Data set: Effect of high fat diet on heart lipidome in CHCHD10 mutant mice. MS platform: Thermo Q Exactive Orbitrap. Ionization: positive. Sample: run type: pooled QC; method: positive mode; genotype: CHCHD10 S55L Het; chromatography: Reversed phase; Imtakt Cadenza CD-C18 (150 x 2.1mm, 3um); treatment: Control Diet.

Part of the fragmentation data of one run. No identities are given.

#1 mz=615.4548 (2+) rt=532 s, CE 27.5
mz,intensity
57.0701,71
71.0856,154
73.0647,61
85.1010,132
87.0441,139
89.0596,999
91.8110,29
99.1166,44
109.1010,31
117.0907,53
124.0802,43
133.0857,612
137.1215,36
146.6418,31
177.1116,279
199.1252,33
221.1379,46
276.1738,30
296.2394,30
821.1451,36
1018.7090,41
1101.8187,34

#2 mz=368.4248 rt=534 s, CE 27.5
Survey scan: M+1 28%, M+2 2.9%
mz,intensity
63.0203,8
80.9478,10
101.0595,12
146.0116,9
170.9244,8
199.7669,7
214.0439,18
227.7461,8
327.0804,10
368.4242,999

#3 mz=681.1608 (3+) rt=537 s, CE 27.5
mz,intensity
57.0337,54
59.0494,536
76.5860,38
87.0439,999
89.0597,52
91.8101,45
102.1276,93
108.7562,38
115.0753,55
117.0911,271
124.0936,41
130.7699,37
133.0854,47
156.6406,42
175.1327,61
181.5248,43
203.1267,73
214.6714,41
246.5767,40
363.8535,46
934.3329,59
952.9227,44

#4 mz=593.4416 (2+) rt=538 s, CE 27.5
mz,intensity
57.0702,100
68.2749,43
71.0855,50
73.0646,61
85.1011,170
87.0440,100
89.0595,999
91.8085,49
115.2976,41
124.0807,57
127.4678,41
132.2045,38
133.0859,633
177.1118,350
177.9165,48
184.0731,80
276.8617,45
357.5706,45
819.8854,52
1018.6201,58
1031.7941,52
1122.4391,46

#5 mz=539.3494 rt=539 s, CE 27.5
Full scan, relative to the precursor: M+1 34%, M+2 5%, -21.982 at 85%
mz,intensity
59.9240,14
59.9273,44
104.1067,62
146.8862,7
184.0726,83
185.0757,12
268.7179,8
288.0247,8
409.2866,37
433.8916,8
465.2688,11
465.3383,9
521.3354,14
539.3475,999

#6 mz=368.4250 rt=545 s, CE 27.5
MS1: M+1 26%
mz,intensity
57.0704,7
69.0697,8
80.8908,8
94.0651,8
101.0596,26
109.1258,7
147.9050,8
180.9049,7
214.0449,13
350.3761,17
368.4243,999

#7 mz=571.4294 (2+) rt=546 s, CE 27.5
mz,intensity
57.0702,157
71.0855,184
73.0648,81
85.1010,65
87.0440,76
89.0596,999
90.0625,52
92.6289,36
101.1618,32
102.0675,50
111.1167,33
124.0807,38
133.0858,740
139.9445,42
155.0990,52
177.1118,241
232.0166,41
1090.3365,44

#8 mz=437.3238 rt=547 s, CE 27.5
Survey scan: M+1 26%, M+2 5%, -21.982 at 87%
mz,intensity
164.9294,16
263.7112,18
344.1692,14
369.2086,31
380.8635,14
437.3230,999

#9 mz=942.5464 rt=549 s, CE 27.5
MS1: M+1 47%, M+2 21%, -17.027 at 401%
mz,intensity
81.0699,37
95.0857,28
109.1013,31
183.9961,22
201.1116,26
311.2584,20
311.2943,112
318.7319,22
337.2731,999

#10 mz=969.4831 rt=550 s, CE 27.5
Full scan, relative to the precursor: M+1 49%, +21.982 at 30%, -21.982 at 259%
mz,intensity
61.0460,56
190.8600,68
198.9728,123
251.1211,72
278.9392,779
296.9510,415
337.2724,999
337.3081,88
461.2013,100
615.2078,91
633.2159,150
731.3425,76

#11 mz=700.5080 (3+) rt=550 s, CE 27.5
mz,intensity
57.0337,59
59.0494,563
83.1532,33
87.0440,999
88.7395,36
95.9950,36
114.5337,40
115.0748,63
117.0909,334
120.4704,38
131.9480,38
139.7629,45
140.1680,38
146.5930,39
175.1326,84
203.1279,74
251.4708,48
292.5641,39
294.5744,46
322.0715,49
648.4240,58
1570.2628,55

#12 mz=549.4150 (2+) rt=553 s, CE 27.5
mz,intensity
57.0703,108
71.0857,101
71.9044,63
73.0648,97
85.1010,94
87.0438,87
89.0596,999
91.8106,298
97.1011,109
114.2459,56
131.0705,64
133.0853,695
141.1922,57
155.0987,75
164.1045,87
177.1120,280
235.4220,65
258.1194,72
258.1759,62
408.0582,71
